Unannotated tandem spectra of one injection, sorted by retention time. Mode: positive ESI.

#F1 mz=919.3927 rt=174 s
Peak m/z     RA
-------------------------
357.057      999
757.339      841
677.971      518
789.989      512
758.344      328
519.109      255
358.058      127
919.390      118
265.007      97
453.946      96
520.112      96

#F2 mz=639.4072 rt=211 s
Peak m/z     RA
-------------------------
639.407      999
553.295      37

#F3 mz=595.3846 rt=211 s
Peak m/z     RA
-------------------------
595.383      999
301.141      58
509.269      52
510.278      19

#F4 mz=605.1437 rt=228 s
Peak m/z     RA
-------------------------
605.139      999
549.074      74
434.024      39

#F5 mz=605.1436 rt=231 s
Peak m/z     RA
-------------------------
605.139      999
549.081      92
306.892      48
551.086      41
603.439      34

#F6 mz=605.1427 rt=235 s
Peak m/z     RA
-------------------------
605.140      999
549.076      72
601.374      44

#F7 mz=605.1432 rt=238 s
Peak m/z     RA
-------------------------
605.142      999
602.379      98
172.113      76
549.079      76
601.366      60
603.390      59
493.012      36

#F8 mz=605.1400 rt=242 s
Peak m/z     RA
-------------------------
605.141      999
602.381      116
603.384      87
601.371      65
549.073      63
434.032      45
172.111      44

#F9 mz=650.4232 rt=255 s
Peak m/z     RA
-------------------------
650.422      999

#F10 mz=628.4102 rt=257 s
Peak m/z     RA
-------------------------
628.409      999

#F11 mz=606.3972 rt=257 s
Peak m/z     RA
-------------------------
606.395      999
605.139      201
606.145      49

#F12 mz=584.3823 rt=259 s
Peak m/z     RA
-------------------------
584.383      999
219.172      49
555.431      29
581.377      26

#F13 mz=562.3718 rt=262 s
Peak m/z     RA
-------------------------
562.371      999
496.293      203
559.392      111
560.383      48
302.210      45
497.298      43
301.205      39

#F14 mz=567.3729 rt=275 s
Peak m/z     RA
-------------------------
277.178      999
327.161      671
279.191      320
329.177      199
278.181      177
567.368      158
368.351      145
328.166      139
311.297      70
313.180      45
369.360      43
280.192      28
330.176      23

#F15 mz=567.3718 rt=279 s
Peak m/z     RA
-------------------------
277.177      999
327.160      609
368.352      173
567.367      173
278.181      163
328.162      139
329.166      97
279.193      90
311.297      57

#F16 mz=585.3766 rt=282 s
Peak m/z     RA
-------------------------
585.378      999
583.361      56
583.041      28
582.707      27
582.352      20
401.197      19
368.344      18

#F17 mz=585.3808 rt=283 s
Peak m/z     RA
-------------------------
585.378      999
583.362      142
582.702      37
583.040      31
582.385      17

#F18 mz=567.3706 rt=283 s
Peak m/z     RA
-------------------------
277.177      999
327.160      542
368.353      257
278.179      173
311.295      128
567.365      125
363.268      113
328.165      99
279.190      73
329.173      63
369.350      58
564.366      32
251.135      31
364.270      29
565.384      26
307.208      25

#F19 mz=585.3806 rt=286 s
Peak m/z     RA
-------------------------
585.377      999
583.364      899
415.180      22
311.294      20

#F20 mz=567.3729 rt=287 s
Peak m/z     RA
-------------------------
277.177      999
327.160      491
368.353      288
311.295      147
278.180      145
279.190      139
329.173      135
567.367      105
328.168      67
313.181      64
369.356      51
312.300      33

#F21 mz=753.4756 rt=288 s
Peak m/z     RA
-------------------------
752.489      999
752.992      838
753.477      708

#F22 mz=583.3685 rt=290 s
Peak m/z     RA
-------------------------
583.366      999
401.195      20
415.172      16
581.375      13

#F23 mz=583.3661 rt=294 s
Peak m/z     RA
-------------------------
583.365      999
401.198      31
368.350      18
415.175      16
277.178      8
299.142      7
417.185      6
343.156      6
402.192      5
329.176      5

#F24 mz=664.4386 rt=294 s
Peak m/z     RA
-------------------------
664.439      999
329.248      14
661.433      13

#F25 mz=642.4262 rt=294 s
Peak m/z     RA
-------------------------
642.426      999

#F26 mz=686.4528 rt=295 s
Peak m/z     RA
-------------------------
686.449      999
685.437      84

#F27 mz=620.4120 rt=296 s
Peak m/z     RA
-------------------------
620.412      999
405.269      13

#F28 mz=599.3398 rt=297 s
Peak m/z     RA
-------------------------
485.254      999
471.239      286
264.209      209
486.254      119
597.389      98

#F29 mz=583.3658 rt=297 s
Peak m/z     RA
-------------------------
583.366      999
401.196      135
368.350      24
441.226      22
402.202      17
311.294      16
415.174      13
369.355      12
581.348      9
312.171      8
313.180      8
417.190      7

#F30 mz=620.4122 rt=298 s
Peak m/z     RA
-------------------------
620.414      999
619.393      11

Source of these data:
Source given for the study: Marine Actinomycetes
Instrument: micrOTOF-Q II
Preparation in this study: Small-scale cultures in ISP2 medium extracted with butanol; analysed by LC-MS on a micrOTOF-Q II.
Study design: Butanol extracts of small-scale cultures of marine actinomycete strains from a culture collection were profiled by LC-MS. Each run is a different strain, so the dataset is a survey of strain chemistry and not a designed comparison.
Sample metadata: extract: butanol; strain: CNB451; material: culture extract; medium: ISP2
Title: 1000Actinomycetes-Butanol
Keywords: Actinomyces, Streptomyces, Marine Natural Products
Repository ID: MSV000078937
